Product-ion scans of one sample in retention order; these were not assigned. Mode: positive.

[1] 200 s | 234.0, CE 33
mz;Int.
217.0;9999

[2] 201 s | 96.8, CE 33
mz;Int.
96.9;9999
95.9;8324

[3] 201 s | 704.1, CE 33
mz;Int.
686.1;9999
524.3;3960
542.2;676
654.3;365

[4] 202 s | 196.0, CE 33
mz;Int.
163.8;9999
163.2;1883
177.1;797
181.6;582
178.0;396

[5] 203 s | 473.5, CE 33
mz;Int.
163.0;9999
164.1;817
375.4;640

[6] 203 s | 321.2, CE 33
mz;Int.
182.0;9999
302.9;1470
164.1;313

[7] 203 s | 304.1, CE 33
mz;Int.
286.9;9999
286.3;2778
199.1;2322
285.1;754

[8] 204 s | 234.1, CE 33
mz;Int.
217.0;9999

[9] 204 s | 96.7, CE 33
mz;Int.
97.0;9999
69.0;95

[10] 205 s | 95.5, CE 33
mz;Int.
95.8;9999
94.8;6840

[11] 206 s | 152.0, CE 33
mz;Int.
123.0;9999
124.0;7831
152.0;2500
135.0;2131
134.4;488
125.0;309

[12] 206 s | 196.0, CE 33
mz;Int.
163.9;9999
163.0;980
177.2;869
181.7;500
178.2;399

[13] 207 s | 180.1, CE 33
mz;Int.
163.0;9999
133.1;4895
134.0;3789
162.3;2103
132.1;1058
161.0;989
135.1;971
148.0;679
146.9;436
151.1;363

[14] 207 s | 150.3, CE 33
mz;Int.
122.9;9999
122.0;535

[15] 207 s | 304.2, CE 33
mz;Int.
286.8;9999
285.2;2334
199.1;1572
257.1;677
258.2;335

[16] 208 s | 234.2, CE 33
mz;Int.
217.1;9999
151.0;336

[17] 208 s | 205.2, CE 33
mz;Int.
187.0;9999
186.2;6450
170.0;3132
169.0;1012
149.0;944
188.1;627
174.0;410

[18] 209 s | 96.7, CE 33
mz;Int.
97.0;9999
55.0;51

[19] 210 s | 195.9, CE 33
mz;Int.
164.1;9999
163.3;2278
177.1;857
181.8;507
178.1;427
179.1;314

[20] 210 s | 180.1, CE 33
mz;Int.
163.0;9999
134.0;6030
133.0;5610
162.3;2497
132.1;1699
135.0;1352
161.1;1042
151.1;619
148.0;521
152.2;336
149.1;333

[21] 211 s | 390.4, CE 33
mz;Int.
313.3;9999
371.3;7714
372.3;5288
314.2;4406
325.3;3772
326.3;2900
373.4;1882
343.3;1428
344.3;1138
327.4;852
315.3;666
345.2;345

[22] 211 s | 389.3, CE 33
mz;Int.
313.4;9999
371.4;8398
325.3;4697
372.4;4038
314.3;3020
326.3;2304
343.4;1548
312.6;923
344.4;862
370.4;801
324.3;377
342.4;309

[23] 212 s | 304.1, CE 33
mz;Int.
287.1;9999
286.4;3144
199.1;2323
285.3;603

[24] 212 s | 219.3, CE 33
mz;Int.
200.3;9999
105.9;2176
87.9;2054
101.9;1896
201.2;1507
174.2;553
69.8;447

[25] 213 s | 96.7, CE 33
mz;Int.
96.9;9999
95.8;7958

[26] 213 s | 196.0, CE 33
mz;Int.
164.0;9999
163.1;1282
177.1;742
181.7;550
178.2;423

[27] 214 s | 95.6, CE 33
mz;Int.
95.9;9999
94.9;7948

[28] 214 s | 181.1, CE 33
mz;Int.
134.0;9999
133.0;5307
135.0;3857
163.0;779
136.1;456
162.0;371

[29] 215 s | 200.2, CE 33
mz;Int.
182.1;9999
181.2;713
183.1;303

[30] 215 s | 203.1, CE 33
mz;Int.
158.9;9999
185.1;2344
160.0;1191
184.1;494

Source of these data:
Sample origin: Nicotiana tabacum
Method: LC-MS positive ion mode, Thermo LTQ
Material: leaf
Strain: White Burley
Data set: M-CMV infected Nicotiana tabacum
Accession: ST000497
